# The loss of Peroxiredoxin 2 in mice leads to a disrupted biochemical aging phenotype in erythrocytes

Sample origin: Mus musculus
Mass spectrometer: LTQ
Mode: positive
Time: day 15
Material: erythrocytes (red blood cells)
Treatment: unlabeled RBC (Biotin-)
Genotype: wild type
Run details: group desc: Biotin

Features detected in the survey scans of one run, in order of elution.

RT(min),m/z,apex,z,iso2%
4.02,336.2,7.3e3,-,-
4.02,318.1,6.9e3,-,-
4.03,475.6,1.6e4,1,-
4.03,192.1,1.7e4,-,-
4.03,495.7,9.1e3,-,-
4.03,126.2,8.8e3,-,-
4.03,427.1,8.5e3,-,-
4.04,496.1,7.3e3,-,-
4.04,455.1,6.9e3,-,-
4.05,411.9,1.8e4,1,-
4.05,555.4,1.3e4,-,-
4.05,546.8,7.9e3,-,-
4.05,374.2,6.6e3,-,-
4.06,562.2,2.5e4,1,-
4.06,650.2,1.3e4,1,-
4.06,474.7,9.3e3,-,-
4.06,440.1,7.0e3,-,-
4.07,254.1,2.5e4,-,-
4.07,269.1,1.8e4,-,-
4.07,453.3,7.1e3,-,-
4.08,411.1,3.2e4,-,-
4.08,268.1,1.6e4,-,-
4.08,345.2,8.4e3,-,-
4.08,342.2,6.5e3,-,-
4.08,478.3,4.8e4,1,5
4.08,577.4,2.1e4,1,-
4.08,318.1,8.5e3,-,-
4.09,584.2,1.6e4,1,-
4.09,499.1,7.1e3,-,-
4.10,356.1,4.4e4,1,18
4.10,332.2,1.8e4,-,-
4.10,355.2,9.4e3,-,-
4.11,155.1,3.1e4,-,-
4.11,156.2,9.8e3,-,-
4.11,360.2,7.8e3,-,-
4.11,349.2,6.4e3,-,-
4.12,334.1,7.9e3,-,-
4.12,606.3,2.1e4,-,-
4.12,339.2,9.8e3,-,-
4.13,270.1,2.5e4,-,-
